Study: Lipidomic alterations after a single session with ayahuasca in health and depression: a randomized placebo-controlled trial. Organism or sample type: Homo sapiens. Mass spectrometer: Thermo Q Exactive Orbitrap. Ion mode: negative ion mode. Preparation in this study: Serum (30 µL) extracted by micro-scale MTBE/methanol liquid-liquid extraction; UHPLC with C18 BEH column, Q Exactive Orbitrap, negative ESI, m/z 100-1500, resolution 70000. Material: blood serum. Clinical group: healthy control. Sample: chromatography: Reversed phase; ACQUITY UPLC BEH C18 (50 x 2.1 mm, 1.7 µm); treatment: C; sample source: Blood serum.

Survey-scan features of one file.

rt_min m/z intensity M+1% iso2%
0.75 280.9738 1.1e6 - -
0.75 212.9282 1.1e6 - -
0.75 172.9912 9.8e5 - -
0.75 132.8678 9.5e5 - -
0.75 252.9786 7.1e5 - -
0.75 212.0021 6.4e5 - -
0.75 134.8651 6.1e5 - -
0.75 136.8916 5.8e5 - -
0.75 256.9194 5.5e5 - -
0.75 130.9572 4.4e5 - -
0.76 167.0207 8.8e6 5 -
0.76 116.9725 1.5e6 - -
0.76 188.0353 5.0e5 - -
0.76 154.9187 4.5e5 - -
0.77 286.9119 1.5e7 - -
0.77 288.9088 6.5e6 - -
0.77 364.8889 3.7e6 18 42
0.77 142.0201 2.4e6 - -
0.77 287.9114 2.2e6 - -
0.77 127.0012 1.4e6 - -
0.77 268.9013 1.2e6 - -
0.77 289.9083 8.9e5 - -
0.77 367.1583 6.2e5 25 -
0.77 290.9057 6.0e5 - -
0.77 118.9695 5.2e5 - -
0.77 128.0353 5.2e5 - -
0.77 270.8984 4.6e5 - -
0.79 313.9308 2.4e6 - -
0.79 370.8685 1.2e6 - -
0.79 391.9081 1.2e6 - -
0.79 328.9588 9.6e5 20 -
0.79 442.8662 8.5e5 - -
0.79 348.8753 6.0e5 - -
0.79 200.9451 6.0e5 - -
0.79 444.8633 4.6e5 - -
0.80 119.9469 1.9e6 - -
0.80 366.9003 7.7e5 16 105
0.80 121.9440 5.4e5 - -
0.82 142.0201 2.9e6 - -
0.84 127.0012 1.8e6 - -
0.86 141.0109 4.7e5 - -
0.87 293.1758 1.7e6 17 -
0.89 311.1686 1.5e6 19 7
0.90 274.9717 4.9e5 - -
0.90 297.1528 4.5e5 29 -
0.91 314.9278 1.5e6 - -
0.91 325.1841 1.4e6 19 7
0.91 374.8942 9.9e5 26 12
0.91 292.9458 6.1e5 - -
0.91 414.8868 5.0e5 24 14
0.92 434.8610 5.1e5 - -
0.95 215.0327 9.6e6 5 30
0.95 179.0560 2.3e6 6 -
0.95 242.0516 2.2e6 7 3
0.95 143.1076 1.5e6 - -
0.96 305.0232 1.9e6 8 -
0.98 127.0012 2.1e6 - -
1.00 142.0201 3.1e6 - -
1.00 387.0260 6.2e5 14 -
1.03 435.2022 7.7e6 23 4
1.03 411.1576 1.4e6 20 31
1.03 438.1767 1.0e6 28 -
1.08 477.2127 1.7e6 29 4
1.08 141.0114 4.9e5 - -
1.12 142.0201 2.6e6 - -
1.16 130.0873 8.8e5 7 -
1.23 179.0713 1.0e6 11 -
1.25 127.0012 1.6e6 - -
1.25 145.0618 4.7e5 - -
1.29 355.9776 4.8e5 - -
1.39 473.2178 5.4e5 29 -
1.41 156.9907 4.7e6 4 7
1.43 142.0201 2.3e6 - -
1.43 119.9469 1.1e6 - -
1.48 143.1076 1.3e6 - -
1.54 448.1739 2.1e6 23 4
1.54 445.1993 1.2e6 26 -
1.54 421.1550 1.1e6 24 32
1.57 233.1032 4.6e5 - -
1.72 142.0201 2.0e6 - -
1.76 391.9080 6.0e5 - -
1.81 143.1076 1.2e6 - -
1.81 468.2814 8.7e5 29 9
1.90 381.0089 5.3e5 - -
1.91 141.0169 1.3e8 4 1
1.91 223.0198 9.3e6 5 1
1.91 305.0230 8.3e6 9 2
1.91 387.0260 3.9e6 11 2
1.91 127.0012 3.6e6 4 -
1.91 254.9610 2.3e6 - -
1.91 469.0288 1.0e6 14 -
1.91 358.9457 7.5e5 11 -
1.91 336.9640 7.3e5 14 8
1.91 396.9305 7.0e5 28 13
1.91 276.9429 6.2e5 - -
1.91 143.9912 4.4e5 - -
1.92 291.0074 5.5e5 - -
1.92 418.9126 4.9e5 24 10
1.92 336.9095 4.8e5 19 -
1.94 146.9659 2.4e7 - -
1.96 119.9469 1.4e6 - -
1.99 167.9316 4.0e6 - -
2.14 143.1076 1.4e6 - -
2.15 142.0201 2.0e6 - -
2.30 127.0012 1.3e6 - -
2.35 142.0201 1.9e6 - -
2.43 143.1076 1.4e6 - -
2.43 253.2172 6.3e5 19 -
2.46 274.9716 4.4e5 - -
2.60 303.2328 7.6e5 18 -
2.73 119.9469 1.1e6 - -
2.75 127.0012 1.3e6 - -
2.86 310.9020 1.9e6 - -
2.91 279.2329 4.9e6 18 2
2.92 119.9470 1.1e6 - -
2.97 232.9245 5.9e6 - -
2.98 292.8914 1.9e6 - -
2.98 233.9241 8.6e5 - -
2.98 370.8685 8.3e5 - -
3.04 234.9214 6.3e5 - -
3.06 355.9777 5.2e5 - -
3.13 301.1659 1.5e6 12 6
3.14 361.1871 1.5e6 21 6
3.29 209.9689 5.9e5 - -
3.33 352.9289 6.0e5 - -
3.40 217.0389 7.1e5 - -
3.40 216.9919 5.3e5 - -
3.41 238.9894 6.5e5 - -
3.44 270.9260 6.7e5 - -
3.44 217.0138 4.9e5 - -
3.45 201.0255 2.6e7 11 15
3.45 236.9921 4.2e6 - -
3.45 254.9486 2.1e6 - -
3.45 187.0098 1.0e6 11 -
3.45 300.0094 5.3e5 - -
3.45 218.9990 5.1e5 - -
3.45 255.9485 4.5e5 - -
3.46 202.9874 3.3e6 - -
3.46 313.9308 2.8e6 - -
3.46 283.0285 2.2e6 16 19
3.46 359.0146 2.2e6 22 16
3.46 219.0069 8.5e5 - -
3.46 256.9458 4.5e5 - -
3.47 374.9920 2.9e6 12 -
3.47 456.9952 8.3e5 16 -
3.49 237.9924 6.5e5 - -
3.49 216.9921 5.3e5 - -
3.51 286.9119 2.2e6 - -
3.51 391.9080 1.1e6 - -
3.51 346.8784 4.8e5 - -
3.53 210.9316 8.2e5 - -
3.63 364.8889 7.1e5 - -
3.66 288.9089 9.2e5 - -
3.67 235.9534 1.3e6 - -
3.73 127.0012 1.1e6 - -
3.74 315.9271 4.5e5 - -
3.79 208.9346 2.1e6 - -
3.90 255.2329 9.3e6 16 2
3.91 143.1076 1.5e6 - -
4.24 142.0201 1.6e6 - -
4.34 281.2485 6.2e6 18 2
4.72 169.9287 1.3e6 - -
4.83 119.9470 1.1e6 - -
5.21 389.2908 1.7e6 20 -
5.23 695.3117 6.3e5 42 12
5.41 112.9856 1.0e6 - -
5.44 365.2462 3.6e6 20 28
5.44 375.2752 9.8e5 19 -
5.45 389.2909 4.4e7 23 3
5.61 578.3461 9.3e5 31 -
7.05 554.3461 2.5e6 30 6
7.09 417.3221 9.5e5 23 -
7.46 393.2778 1.9e6 26 31
7.47 417.3221 2.7e7 24 4
7.47 403.3063 7.0e5 31 -
7.99 546.2588 2.3e6 - -
8.13 683.5941 1.0e6 - -
8.15 489.2472 1.7e6 - -
8.15 547.2612 8.2e5 - -
8.15 762.5848 6.7e5 30 -
8.21 490.2508 5.6e5 - -
8.24 471.2815 6.2e5 13 -
8.26 761.5813 1.2e6 - -
8.26 520.2412 5.3e5 - -
8.27 468.2816 3.9e7 - -
8.27 470.2792 2.2e6 - -
8.30 521.2371 5.9e5 - -
8.33 469.2838 1.0e7 - -
8.33 465.4304 4.7e5 - -
8.35 519.2397 1.4e6 - -
8.35 491.2434 7.4e5 - -
8.35 437.2764 5.3e5 - -
8.43 443.2469 8.9e5 - -
8.43 281.2486 6.6e5 - -
8.48 279.2329 5.8e5 - -
8.51 112.9856 2.1e6 - -
8.53 311.2954 4.7e5 - -
8.57 661.5254 8.9e5 - -
8.57 459.3279 6.2e5 41 -
8.57 465.5685 4.5e5 - -
8.57 325.3111 4.4e5 - -
8.59 375.2934 4.8e5 26 -
8.65 389.3092 1.0e7 - -
8.65 445.3531 8.3e5 40 -
8.65 684.5972 5.6e5 - -
8.65 686.5685 5.5e5 50 -
8.69 483.2635 9.1e5 37 -
8.69 465.0428 4.7e5 - -
8.70 405.2860 7.5e6 29 -
8.70 539.3249 7.8e5 - -
8.70 547.3129 7.8e5 - -
8.70 690.5602 7.8e5 - -
8.71 390.3124 2.6e6 - -
8.71 662.5282 4.8e5 - -
8.71 465.5677 4.6e5 - -
8.72 519.2788 3.5e6 - -
8.72 365.2661 7.0e5 - -
8.74 543.2292 7.1e5 - -
8.75 112.9856 2.1e6 - -
8.76 465.3419 1.9e6 28 -
8.77 469.3109 6.5e5 - -
8.77 509.3587 5.3e5 - -
8.78 885.5500 6.4e5 61 -
8.78 585.3312 5.8e5 - -
8.78 509.3519 4.6e5 36 -
8.81 689.5578 1.3e6 - -
8.86 465.0374 4.5e5 - -
8.88 693.2466 4.7e5 - -
8.90 601.3085 9.3e5 - -
8.90 465.3515 7.5e5 - -
8.92 465.3350 1.0e6 - -
8.92 495.3442 4.9e5 - -
8.95 603.2508 7.7e5 - -
8.95 507.4777 6.7e5 - -
8.95 531.2847 4.9e5 36 -
8.96 441.2630 2.5e7 - -
8.96 493.3384 4.9e6 37 -
8.96 543.2846 2.5e6 42 -
8.96 453.2885 1.2e6 - -
8.96 854.5927 6.2e5 40 -
8.98 670.2974 5.2e5 - -
9.00 443.2596 9.2e6 28 6
9.00 547.2959 6.0e5 - -
9.01 465.3073 2.7e8 34 7
9.01 451.2919 1.7e7 31 -
9.01 442.2654 6.7e6 - -
9.01 669.2956 9.4e5 - -
9.01 466.2748 6.4e5 - -
9.01 615.2717 5.4e5 - -
9.02 593.2768 2.1e6 39 14
9.02 592.2815 1.5e6 - -
9.02 618.3242 6.6e5 - -
9.02 407.2825 5.6e5 - -
9.06 591.2796 3.7e6 - -
9.07 520.2817 1.1e6 - -
9.11 853.5897 8.2e5 - -
9.11 639.2640 4.9e5 - -
9.12 555.3027 2.5e6 40 18
9.12 377.0580 7.5e5 - -
9.13 615.3238 9.3e6 45 20
9.13 465.0407 4.7e5 40 -
9.21 865.5795 6.4e5 - -
9.31 864.5760 1.2e6 - -
9.40 496.3126 8.3e5 - -
9.44 618.2987 3.3e6 44 -
9.57 228.0403 6.3e5 - -
9.99 667.5996 3.2e6 41 11
9.99 643.5548 8.5e5 41 34
10.01 670.5742 1.3e6 38 -
10.01 582.3773 7.4e5 38 -
10.05 840.5761 2.1e6 53 17
10.09 549.5251 5.7e5 32 -
10.10 137.0274 4.5e5 - -
10.15 510.3287 1.6e6 35 -
10.15 485.3063 5.7e5 45 -
10.18 483.3097 1.3e6 35 -
10.19 507.3541 1.5e7 36 7
10.19 447.3331 4.5e5 - -
10.26 367.3580 6.0e5 30 -
10.28 317.0368 1.4e6 - -
10.32 286.9120 1.2e6 - -
10.35 187.0098 8.4e5 - -
10.38 408.8697 4.6e5 - -
10.39 154.9473 5.0e6 - -
10.39 434.8612 8.5e5 - -
10.39 392.9051 5.5e5 - -
10.40 232.9246 6.5e6 - -
10.40 127.0012 2.8e6 - -
10.40 310.9020 2.3e6 - -
10.40 997.8292 1.0e6 65 26
10.40 232.9789 8.4e5 - -
10.41 202.9874 4.6e6 - -
10.41 292.9459 8.7e5 - -
10.41 173.9574 8.7e5 - -
10.41 330.8925 7.6e5 - -
10.41 941.8056 7.1e5 90 61
10.41 288.9090 5.7e5 - -
10.41 476.9843 4.9e5 - -
10.41 768.3155 4.5e5 - -
10.42 965.8506 1.6e6 64 24
10.42 238.9894 4.7e5 - -
10.43 284.9905 1.2e6 - -
10.43 968.8237 5.8e5 75 -
10.43 155.9469 5.5e5 - -
10.45 520.2815 7.5e5 - -
10.45 465.3419 6.5e5 - -
10.45 490.8730 5.4e5 - -
10.46 314.9278 2.2e6 - -
10.46 374.8943 1.7e6 - -
10.46 591.5721 1.0e6 - -
10.46 525.3298 9.8e5 - -
10.46 741.2978 9.3e5 58 58
10.46 633.3268 7.6e5 - -
10.46 801.2642 6.9e5 76 65
10.46 592.5752 6.4e5 - -
10.47 441.2629 1.6e7 - -
10.47 443.2594 6.3e6 - -
10.47 452.2947 2.5e6 - -
10.47 292.8915 2.4e6 - -
10.47 519.2400 1.3e6 - -
10.47 414.8867 1.1e6 - -
10.47 270.9260 1.1e6 - -
10.47 658.3735 9.2e5 47 -
10.47 366.9933 8.5e5 - -
10.47 615.2702 7.8e5 50 39
10.47 673.3482 7.7e5 - -
10.47 660.3461 7.2e5 62 -
10.47 336.9096 7.1e5 - -
10.47 603.2513 7.1e5 30 -
10.47 765.2863 6.5e5 68 -
10.47 543.2298 6.2e5 - -
10.48 236.9922 3.0e6 - -
10.48 478.3273 1.4e6 - -
10.48 233.9242 9.9e5 - -
10.48 675.2912 7.7e5 - -
10.48 537.3042 6.4e5 - -
10.48 174.9546 6.3e5 - -
10.48 311.9016 5.2e5 - -
10.48 868.6070 4.9e5 - -
10.49 515.2990 4.4e6 37 -
10.49 254.9486 2.0e6 - -
10.49 208.9346 1.8e6 - -
10.49 234.9214 7.5e5 - -
10.49 394.9809 5.5e5 - -
10.49 494.8990 4.9e5 - -
10.51 591.3180 2.4e6 33 -
10.51 547.3122 6.6e5 - -
10.51 370.8686 6.0e5 - -
10.51 544.2865 5.5e5 - -
10.51 561.2872 5.3e5 - -
10.51 448.9967 4.8e5 - -
10.51 635.3239 4.8e5 - -
10.52 537.3468 1.1e8 40 12
10.52 540.3213 1.5e7 39 13
10.52 523.3310 8.6e6 38 -
10.52 336.9642 5.9e5 - -
10.53 657.3710 1.9e6 - -
10.53 412.8954 9.8e5 - -
10.53 381.3738 6.8e5 - -
10.53 521.2371 6.5e5 - -
10.53 483.2632 4.8e5 - -
10.54 513.3022 1.1e7 35 -
10.54 477.3254 3.6e6 - -
10.54 597.3497 7.6e5 - -
10.54 293.8912 5.4e5 - -
10.54 520.2420 4.6e5 - -
10.55 519.2789 2.3e6 - -
10.55 479.3220 1.2e6 - -
10.55 474.8535 5.2e5 - -
10.55 537.3812 4.6e5 - -
10.56 396.9307 1.2e6 - -
10.56 572.8764 4.5e5 - -
10.58 442.2654 4.6e6 - -
10.58 444.2623 1.9e6 - -
10.58 453.2887 6.4e5 - -
10.58 535.3857 5.7e5 - -
10.58 390.9139 5.7e5 - -
10.59 223.0199 3.4e6 7 -
10.59 254.9610 1.6e6 - -
10.59 217.0139 5.9e5 - -
10.59 302.9990 5.2e5 - -
10.60 390.3124 1.4e6 - -
10.60 509.3591 5.4e5 - -
10.60 492.9621 4.4e5 - -
10.61 360.9766 4.7e5 - -
10.61 749.3300 4.7e5 - -
10.62 565.3780 2.6e6 44 -
10.62 358.9458 7.5e5 - -
10.62 687.3093 7.0e5 - -
10.62 451.4520 6.8e5 - -
10.63 299.0060 1.4e7 - -
10.63 456.9953 1.9e6 - -
10.63 629.3401 9.2e5 38 -
10.63 742.3370 6.5e5 - -
10.65 665.3170 1.8e6 46 26
10.65 375.8942 4.8e5 - -
10.66 215.0050 2.6e6 - -
10.66 723.2861 6.6e5 - -
10.66 237.9927 4.7e5 - -
10.67 690.3378 3.2e6 53 30
